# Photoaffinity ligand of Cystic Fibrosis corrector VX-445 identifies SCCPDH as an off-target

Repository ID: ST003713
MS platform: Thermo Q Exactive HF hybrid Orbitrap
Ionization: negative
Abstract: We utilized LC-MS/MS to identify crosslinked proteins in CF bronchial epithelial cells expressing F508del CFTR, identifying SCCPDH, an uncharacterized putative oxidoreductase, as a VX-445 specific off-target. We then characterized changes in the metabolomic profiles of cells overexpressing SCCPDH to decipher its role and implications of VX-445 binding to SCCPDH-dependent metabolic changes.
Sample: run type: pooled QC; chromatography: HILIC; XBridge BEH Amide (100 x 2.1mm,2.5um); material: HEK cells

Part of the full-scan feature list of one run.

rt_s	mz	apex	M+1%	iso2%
337	96.9600	4.9e4	-	-
337	214.1534	3.1e4	-	-
337	285.0730	2.1e5	13	-
337	106.0404	1.2e5	-	-
337	154.9649	8.5e4	-	-
337	92.9957	1.0e5	-	-
337	220.9881	6.3e4	-	-
337	243.0622	5.4e4	-	-
337	197.1490	5.0e4	-	-
337	101.0241	4.8e4	-	-
337	289.0680	3.4e4	-	-
337	302.0996	1.9e5	15	-
337	490.2246	1.4e5	20	-
337	185.0063	1.3e5	-	-
337	217.0128	6.8e4	-	-
337	138.9700	6.2e4	-	-
337	167.0155	5.0e4	-	-
337	94.9808	4.3e4	-	-
337	176.9974	3.7e4	-	-
337	283.1476	3.5e4	-	-
338	378.0978	6.3e4	-	-
338	240.0514	6.0e4	-	-
338	110.0239	4.2e4	-	-
338	325.0653	3.1e4	-	-
339	106.0406	1.2e5	-	-
339	304.0787	7.4e4	-	-
339	188.9812	1.9e5	-	-
339	231.9316	1.2e5	-	-
339	308.9983	3.6e4	-	-
339	187.9414	3.4e4	-	-
339	92.9957	9.2e4	-	-
339	118.9175	7.3e4	-	-
339	96.9696	5.8e4	-	-
339	226.9945	3.6e4	-	-
339	144.9228	1.1e5	-	-
339	101.9335	4.2e4	-	-
339	358.0184	3.2e4	-	-
339	130.9918	3.1e4	-	-
340	99.9258	6.4e4	-	-
340	134.8939	4.2e4	-	-
340	373.0107	3.9e4	-	-
340	241.0104	3.8e4	-	-
340	117.9279	3.2e4	-	-
340	342.0444	8.0e4	13	-
340	341.0043	4.2e4	-	-
340	170.9869	3.6e4	-	-
341	144.9911	3.8e4	-	-
341	291.0076	4.3e4	-	-
342	106.0405	9.0e4	-	-
342	113.0237	3.3e4	-	-
343	71.0138	4.6e4	-	-
343	215.0326	2.1e5	-	-
343	161.0449	3.9e4	-	-
344	269.0881	7.8e4	-	-
344	259.0011	4.0e4	-	-
344	132.8671	1.0e5	-	-
344	355.0200	3.3e4	-	-
344	293.0494	3.6e4	-	-
344	225.0615	9.8e4	-	-
344	217.0296	6.8e4	-	-
345	242.0518	3.2e4	-	-
345	209.0038	3.1e4	-	-
346	94.9950	3.7e4	-	-
346	289.1019	3.7e4	-	-
347	134.8643	8.0e4	-	-
347	136.8624	3.3e4	-	-
348	174.9556	4.4e4	-	-
349	273.0170	3.2e4	-	-
353	171.9464	5.2e4	-	-
353	264.0282	3.7e4	-	-
353	146.9653	3.8e4	-	-
353	323.0137	3.7e4	-	-
354	360.1304	3.3e4	-	-
354	399.0967	3.1e4	-	-
354	383.1228	1.5e5	22	-
355	172.9574	3.3e4	-	-
355	157.0111	4.0e4	-	-
356	316.0416	1.2e5	14	-
356	129.9750	5.2e4	-	-
356	109.0399	3.4e4	-	-
356	384.0293	1.0e5	20	-
356	452.0169	8.5e4	27	-
357	99.9257	1.2e5	-	-
357	520.0043	7.0e4	29	-
357	115.9199	2.3e5	-	-
357	101.9334	8.5e4	-	-
357	655.9802	6.2e4	16	-
357	173.9256	4.4e4	-	-
357	98.9391	4.1e4	-	-
357	145.9229	3.2e4	-	-
357	723.9681	6.2e4	16	-
357	587.9925	5.2e4	20	-
358	668.0228	3.2e4	29	-
358	116.0709	1.2e5	-	-
358	791.9559	3.4e4	26	-
359	726.4162	3.3e4	-	-
359	112.9798	6.4e4	-	-
359	798.4302	3.7e4	-	-
359	730.4428	3.5e4	-	-
359	832.4244	3.1e4	-	-
